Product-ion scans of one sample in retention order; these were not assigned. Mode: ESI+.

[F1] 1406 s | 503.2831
{{485.309, 20} {460.480, 3} {459.248, 100} {441.208, 7} {415.308, 70} {397.180, 24} {371.222, 14} {355.195, 3} {353.070, 30} {327.151, 12} {311.030, 6} {309.083, 53} {283.113, 15} {267.121, 6} {265.145, 35} {239.143, 9} {223.247, 4} {222.079, 4} {221.163, 50} {219.188, 11} {177.117, 85} {174.980, 8}}

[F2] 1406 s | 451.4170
{{433.450, 1} {423.732, 2} {407.972, 1} {406.767, 16} {405.767, 34} {404.991, 4} {379.804, 1} {361.766, 13} {360.862, 14} {359.762, 3} {284.143, 6} {283.175, 100} {257.204, 2} {239.227, 1} {177.079, 3} {133.102, 4}}

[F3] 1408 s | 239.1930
{{221.169, 4} {195.093, 10} {177.129, 29} {151.057, 10} {133.080, 100} {89.021, 43}}

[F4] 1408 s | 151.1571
{{133.061, 51} {107.076, 13} {89.031, 100} {63.048, 2}}

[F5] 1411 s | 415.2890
{{397.277, 14} {372.169, 3} {371.185, 54} {353.178, 9} {327.891, 2} {327.187, 48} {311.150, 1} {310.006, 2} {309.200, 25} {283.154, 11} {265.099, 30} {239.144, 5} {223.178, 4} {221.810, 2} {221.157, 40} {219.105, 4} {194.987, 2} {179.130, 2} {177.139, 86} {175.091, 5} {133.131, 100} {131.084, 3}}

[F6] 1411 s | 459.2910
{{441.210, 21} {416.217, 9} {415.267, 77} {397.223, 8} {372.214, 6} {371.182, 56} {354.200, 4} {353.213, 29} {327.207, 19} {310.156, 4} {309.150, 42} {283.168, 14} {267.141, 5} {265.144, 35} {239.197, 6} {223.074, 6} {221.127, 43} {178.113, 4} {177.125, 100} {175.096, 9} {134.102, 3} {133.085, 50}}

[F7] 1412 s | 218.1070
{{201.103, 7} {200.070, 20} {199.107, 4} {191.138, 12} {190.129, 60} {189.080, 11} {177.090, 5} {176.068, 7} {174.013, 4} {173.028, 15} {172.018, 100} {166.067, 5} {164.092, 8} {162.151, 19} {161.158, 5} {148.196, 4} {147.092, 6} {145.131, 5} {144.069, 12} {138.069, 8} {136.057, 12} {134.020, 4}}

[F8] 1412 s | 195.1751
{{177.873, 2} {177.085, 40} {151.073, 19} {134.058, 2} {133.103, 100} {107.103, 10}}

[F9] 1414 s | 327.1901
{{309.966, 1} {309.184, 12} {284.052, 1} {283.205, 22} {265.107, 7} {239.153, 21} {221.118, 24} {195.129, 3} {178.035, 1} {177.035, 56} {134.047, 2} {133.097, 100} {131.070, 1} {89.087, 1}}

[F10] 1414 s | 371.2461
{{355.966, 2} {354.997, 4} {353.175, 17} {328.094, 1} {327.188, 40} {309.174, 7} {284.044, 3} {283.169, 38} {266.151, 1} {265.149, 25} {239.099, 5} {221.154, 32} {195.167, 3} {178.101, 4} {177.169, 100} {175.099, 3} {134.091, 2} {133.130, 100} {131.076, 3} {117.035, 1}}

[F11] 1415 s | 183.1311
{{165.081, 1} {156.204, 5} {155.125, 100} {139.131, 5} {138.116, 92} {127.087, 11} {110.063, 1} {98.125, 2} {86.035, 2} {80.104, 1} {70.102, 10}}

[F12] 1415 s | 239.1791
{{221.176, 4} {195.154, 10} {177.096, 30} {151.080, 10} {133.059, 100} {89.053, 42}}

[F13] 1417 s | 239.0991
{{221.156, 3} {195.049, 10} {177.119, 26} {150.995, 9} {133.095, 100} {89.027, 42}}

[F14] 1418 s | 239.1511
{{221.165, 4} {195.089, 9} {177.124, 29} {151.057, 9} {133.085, 100} {89.054, 46}}

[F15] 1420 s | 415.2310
{{397.254, 5} {372.330, 3} {371.250, 51} {370.436, 2} {353.196, 7} {328.106, 2} {327.219, 49} {310.014, 3} {309.074, 25} {308.185, 1} {283.076, 10} {281.884, 1} {274.706, 1} {265.844, 2} {265.146, 20} {239.030, 5} {222.996, 2} {221.091, 23} {196.933, 2} {195.147, 1} {177.024, 100} {133.051, 83}}

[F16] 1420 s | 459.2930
{{441.312, 17} {416.318, 10} {415.265, 68} {397.262, 13} {372.093, 10} {371.241, 58} {353.254, 40} {327.224, 18} {309.138, 26} {283.164, 9} {266.842, 3} {265.099, 37} {240.105, 8} {239.123, 7} {223.150, 5} {221.087, 27} {178.146, 12} {177.073, 100} {175.025, 7} {161.089, 9} {134.034, 6} {133.071, 59}}

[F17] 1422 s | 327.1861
{{310.074, 2} {309.149, 9} {283.162, 18} {265.986, 2} {265.160, 3} {240.085, 1} {239.201, 18} {221.100, 18} {195.188, 3} {178.076, 5} {177.125, 47} {135.067, 2} {133.973, 3} {133.064, 100} {131.136, 2}}

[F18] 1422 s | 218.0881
{{201.030, 4} {200.063, 24} {199.105, 4} {191.142, 9} {190.155, 47} {189.082, 8} {177.014, 9} {176.119, 5} {175.034, 4} {173.058, 13} {172.061, 100} {166.109, 5} {164.064, 8} {163.040, 3} {162.071, 13} {161.049, 5} {158.926, 4} {147.076, 5} {144.068, 13} {138.151, 7} {136.074, 8} {133.955, 4}}

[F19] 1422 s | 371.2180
{{356.162, 10} {355.244, 2} {353.242, 12} {328.062, 8} {327.162, 39} {309.082, 7} {284.153, 4} {283.171, 45} {266.019, 2} {265.132, 22} {239.873, 2} {239.061, 6} {222.111, 1} {221.162, 22} {195.134, 8} {178.217, 5} {177.133, 100} {176.120, 1} {175.058, 5} {134.028, 4} {133.109, 96} {131.024, 3}}

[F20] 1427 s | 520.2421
{{505.241, 2} {504.092, 12} {503.280, 13} {502.224, 100} {501.357, 2} {485.244, 5} {484.229, 28} {396.216, 5} {395.263, 53} {377.167, 1} {298.678, 2} {282.014, 6} {281.102, 6}}

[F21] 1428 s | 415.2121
{{398.270, 1} {397.204, 19} {372.179, 1} {371.191, 62} {353.160, 11} {352.306, 3} {327.921, 4} {327.164, 45} {311.343, 1} {309.127, 36} {289.245, 1} {283.151, 5} {265.160, 20} {238.982, 6} {221.823, 1} {221.089, 39} {219.220, 1} {195.217, 3} {179.206, 2} {177.168, 98} {161.000, 4} {133.113, 100}}

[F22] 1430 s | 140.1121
{{126.988, 3} {123.057, 7} {122.083, 100} {121.057, 4} {112.895, 2} {112.014, 14} {110.987, 5} {110.011, 11} {109.037, 4} {108.044, 2} {97.127, 4} {96.019, 8} {95.039, 9} {84.116, 87} {83.059, 2} {82.054, 1} {80.945, 1} {78.910, 1}}

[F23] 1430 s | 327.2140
{{309.144, 14} {284.038, 3} {283.179, 21} {265.124, 5} {240.111, 1} {239.175, 25} {223.107, 1} {222.095, 2} {221.144, 24} {195.217, 1} {178.104, 3} {177.118, 60} {134.127, 6} {133.107, 100} {131.059, 1}}

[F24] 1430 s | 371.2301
{{355.940, 1} {355.082, 2} {354.339, 1} {353.240, 18} {328.233, 2} {327.241, 35} {309.202, 7} {284.192, 1} {283.177, 38} {265.945, 2} {265.165, 23} {239.178, 6} {221.104, 31} {195.202, 6} {177.118, 100} {175.084, 4} {134.033, 1} {133.078, 95} {131.076, 1}}

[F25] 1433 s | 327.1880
{{309.140, 11} {283.163, 18} {265.108, 4} {239.214, 22} {221.154, 23} {195.092, 3} {177.067, 53} {175.181, 1} {133.933, 2} {133.092, 100} {131.096, 2} {89.058, 2}}

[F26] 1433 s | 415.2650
{{397.222, 18} {371.201, 45} {353.153, 10} {328.154, 6} {327.249, 39} {310.021, 1} {309.192, 25} {283.165, 11} {267.219, 2} {265.192, 29} {239.094, 5} {223.162, 4} {221.150, 39} {219.181, 3} {195.100, 3} {179.198, 3} {177.908, 2} {177.068, 100} {175.079, 5} {133.979, 2} {133.070, 86} {131.027, 3}}

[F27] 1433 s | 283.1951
{{265.020, 8} {239.983, 1} {239.166, 19} {221.147, 7} {195.122, 16} {178.073, 3} {177.122, 83} {175.132, 1} {151.070, 1} {134.067, 2} {133.107, 100} {89.081, 51}}

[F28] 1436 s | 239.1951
{{221.159, 4} {195.156, 10} {177.078, 30} {151.084, 9} {134.074, 1} {133.127, 100} {89.037, 44}}

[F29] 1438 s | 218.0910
{{201.067, 4} {200.192, 21} {191.102, 8} {190.070, 57} {189.108, 8} {176.987, 9} {175.960, 5} {175.130, 5} {173.097, 12} {172.086, 100} {164.031, 9} {163.081, 4} {162.082, 12} {161.113, 3} {159.011, 4} {154.024, 4} {148.056, 3} {147.066, 6} {144.124, 10} {138.060, 11} {136.007, 7} {134.017, 3}}

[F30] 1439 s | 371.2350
{{356.243, 2} {353.234, 11} {328.174, 2} {327.209, 42} {309.178, 7} {284.181, 4} {283.137, 43} {265.120, 20} {239.172, 6} {221.072, 25} {195.224, 2} {178.014, 2} {177.114, 74} {175.104, 5} {133.982, 4} {133.091, 100} {117.082, 1}}

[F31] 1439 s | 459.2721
{{441.356, 24} {416.306, 7} {415.219, 88} {397.158, 18} {372.346, 13} {371.311, 72} {353.260, 37} {327.346, 25} {309.277, 26} {283.230, 21} {266.182, 9} {265.166, 32} {263.190, 5} {239.038, 9} {222.005, 11} {221.158, 47} {219.183, 9} {177.904, 8} {177.029, 100} {175.021, 15} {161.099, 7} {133.064, 70}}

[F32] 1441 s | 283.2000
{{265.151, 4} {239.201, 15} {221.146, 9} {195.104, 17} {178.188, 3} {177.157, 80} {151.016, 1} {134.037, 2} {133.120, 100} {131.090, 1} {89.051, 47}}

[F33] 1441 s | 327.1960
{{309.170, 8} {283.973, 2} {283.170, 16} {265.114, 5} {240.186, 1} {239.143, 19} {221.167, 24} {195.137, 3} {178.056, 1} {177.111, 44} {134.104, 2} {133.103, 100} {131.157, 1} {89.071, 1}}

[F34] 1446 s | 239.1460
{{221.082, 4} {195.065, 10} {177.081, 30} {151.080, 9} {133.080, 100} {89.057, 40}}

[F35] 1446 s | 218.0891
{{201.038, 5} {200.106, 23} {191.098, 9} {190.148, 64} {189.093, 11} {177.089, 8} {176.044, 5} {174.954, 4} {173.094, 12} {172.111, 100} {166.040, 5} {164.056, 12} {163.164, 7} {162.077, 16} {161.120, 7} {160.053, 4} {159.007, 5} {146.997, 8} {144.076, 19} {138.051, 12} {136.126, 10} {134.109, 4}}

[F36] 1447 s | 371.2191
{{356.025, 9} {355.068, 4} {354.146, 2} {353.187, 16} {328.375, 1} {327.264, 43} {309.080, 8} {283.159, 35} {265.192, 19} {239.135, 6} {222.159, 1} {221.173, 24} {198.193, 1} {195.038, 2} {179.197, 2} {178.084, 3} {177.074, 86} {175.022, 2} {161.115, 1} {135.059, 2} {133.092, 100} {130.978, 5}}

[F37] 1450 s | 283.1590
{{265.043, 5} {239.080, 14} {221.132, 6} {195.067, 17} {178.015, 5} {177.095, 88} {151.179, 2} {134.136, 8} {133.085, 100} {90.042, 1} {89.062, 50}}

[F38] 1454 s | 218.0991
{{202.043, 3} {201.257, 4} {200.087, 19} {191.075, 18} {190.134, 61} {189.058, 10} {177.088, 13} {176.130, 5} {175.081, 5} {173.101, 18} {172.078, 100} {166.038, 5} {164.003, 8} {162.096, 18} {161.072, 4} {159.044, 4} {148.114, 6} {147.042, 9} {144.061, 17} {138.061, 5} {136.063, 13} {134.998, 3}}

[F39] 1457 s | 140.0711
{{122.945, 4} {122.073, 100} {120.991, 3} {112.078, 14} {110.986, 9} {110.145, 7} {98.990, 2} {98.018, 2} {97.116, 3} {96.034, 7} {95.133, 6} {84.038, 94} {83.016, 1} {80.040, 2} {58.014, 2} {55.954, 3}}

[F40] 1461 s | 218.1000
{{201.081, 4} {200.160, 25} {199.203, 4} {191.122, 11} {190.114, 51} {189.103, 10} {177.086, 7} {176.075, 4} {175.034, 4} {174.016, 4} {173.031, 14} {172.092, 100} {166.195, 3} {164.046, 7} {162.085, 15} {161.045, 7} {147.094, 6} {145.022, 4} {144.127, 13} {138.051, 8} {136.083, 10} {134.003, 8}}

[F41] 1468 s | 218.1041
{{201.220, 7} {200.082, 24} {190.967, 11} {190.065, 61} {188.991, 6} {176.979, 9} {176.032, 4} {175.049, 5} {173.103, 17} {172.089, 100} {166.037, 3} {163.954, 7} {162.073, 14} {161.050, 4} {159.033, 3} {149.031, 3} {148.082, 4} {147.055, 3} {144.056, 13} {138.058, 8} {136.064, 8} {134.126, 4}}

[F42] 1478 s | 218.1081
{{201.069, 6} {200.091, 23} {191.102, 11} {190.022, 51} {189.043, 6} {177.016, 10} {175.117, 4} {173.058, 17} {172.107, 100} {166.085, 6} {164.105, 9} {162.050, 17} {161.065, 3} {160.047, 5} {158.867, 3} {150.110, 3} {148.040, 4} {147.039, 8} {144.098, 11} {137.995, 8} {137.072, 3} {136.035, 6}}

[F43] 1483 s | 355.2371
{{338.056, 2} {284.209, 1} {230.072, 1} {201.160, 1} {172.933, 1} {155.903, 11} {155.079, 100} {144.980, 1} {127.915, 1} {127.066, 56} {109.066, 9}}

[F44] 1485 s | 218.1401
{{201.146, 5} {200.069, 19} {199.023, 4} {191.236, 10} {190.112, 59} {189.108, 10} {188.165, 3} {177.027, 10} {176.158, 4} {175.002, 3} {173.061, 16} {172.043, 100} {166.010, 5} {164.017, 8} {163.040, 3} {162.032, 11} {150.055, 4} {145.066, 4} {144.062, 13} {138.013, 8} {136.062, 8} {134.003, 3}}

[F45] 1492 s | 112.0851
{{85.063, 100} {82.980, 13} {71.046, 19} {58.007, 5}}

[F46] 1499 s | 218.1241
{{201.148, 3} {200.112, 15} {199.172, 3} {191.006, 9} {190.094, 57} {189.120, 6} {177.044, 5} {176.096, 4} {175.003, 4} {174.020, 3} {173.093, 15} {172.072, 100} {166.014, 4} {164.064, 7} {162.108, 16} {161.044, 3} {160.086, 3} {147.093, 4} {144.081, 13} {138.082, 4} {136.110, 10} {134.001, 4}}

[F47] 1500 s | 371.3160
{{259.834, 5} {259.187, 100} {241.140, 40} {147.085, 41} {129.049, 51} {111.026, 13}}

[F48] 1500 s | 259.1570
{{241.175, 44} {147.059, 100} {129.098, 63} {111.101, 6} {101.102, 1}}

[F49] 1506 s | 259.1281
{{241.153, 51} {239.864, 2} {147.865, 2} {147.103, 100} {129.100, 59} {111.069, 4} {101.019, 2}}

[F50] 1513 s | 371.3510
{{260.041, 3} {259.161, 100} {241.175, 39} {147.056, 34} {129.095, 47} {111.093, 12}}

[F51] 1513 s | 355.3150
{{229.157, 1} {156.127, 5} {155.129, 100} {138.181, 1} {128.029, 8} {127.067, 77} {110.031, 2} {109.074, 12}}

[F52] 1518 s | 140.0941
{{123.066, 8} {122.138, 100} {121.148, 3} {120.095, 2} {112.925, 1} {112.102, 14} {111.051, 12} {110.108, 10} {104.991, 1} {99.053, 1} {98.046, 3} {96.058, 7} {95.063, 8} {93.979, 2} {93.050, 6} {84.081, 92} {83.012, 2} {81.095, 2} {70.040, 3} {57.940, 3}}

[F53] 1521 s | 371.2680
{{314.215, 1} {259.117, 100} {257.848, 1} {241.119, 40} {147.964, 1} {146.994, 32} {129.067, 52} {111.050, 11}}

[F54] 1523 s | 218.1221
{{200.892, 10} {200.048, 18} {198.923, 4} {191.106, 11} {190.135, 55} {189.007, 10} {176.945, 7} {176.051, 4} {175.123, 4} {173.013, 17} {172.134, 100} {164.146, 8} {162.071, 17} {161.039, 3} {160.025, 3} {156.000, 4} {148.079, 4} {147.019, 9} {144.057, 13} {138.079, 5} {136.099, 10} {133.981, 4}}

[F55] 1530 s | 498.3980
{{482.279, 1} {481.354, 26} {480.386, 100} {237.218, 1} {236.139, 15}}

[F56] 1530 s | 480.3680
{{438.301, 1} {437.353, 35} {436.363, 81} {395.105, 1} {394.265, 27} {393.335, 82} {337.331, 2} {262.788, 1} {218.075, 6} {201.087, 4} {200.108, 36} {163.070, 2} {162.116, 11} {145.112, 7} {144.131, 100}}

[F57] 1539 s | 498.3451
{{482.245, 1} {481.363, 21} {480.367, 100} {236.199, 11}}

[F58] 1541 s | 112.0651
{{85.034, 100} {83.051, 11} {71.002, 19} {69.007, 1} {58.007, 5}}

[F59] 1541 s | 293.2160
{{274.950, 7} {167.029, 67} {149.055, 100} {127.163, 15} {85.108, 7}}

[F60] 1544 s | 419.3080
{{293.886, 5} {293.149, 100} {291.253, 1} {275.901, 2} {275.147, 76} {166.992, 12} {149.052, 28} {127.093, 48}}

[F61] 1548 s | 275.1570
{{149.020, 43} {127.062, 100}}

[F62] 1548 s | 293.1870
{{275.060, 11} {166.980, 36} {148.953, 100} {127.063, 12} {85.113, 5}}

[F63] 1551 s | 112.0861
{{85.027, 100} {83.056, 12} {71.013, 18} {68.928, 1} {58.009, 7}}

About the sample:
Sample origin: Trichophyton erinacei
Mass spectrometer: Orbitrap Fusion
Study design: Culture broth extracts of the dermatophyte Trichophyton erinacei type strain were profiled by LC-MS and molecular networking to detect beta-lactam antibiotics. A pure penicillin G standard was run for comparison.
Strain: IMI 101051
Extract: HP-20 resin, acetone eluate
Medium: Sabouraud dextrose broth
Material: culture broth extract
Study: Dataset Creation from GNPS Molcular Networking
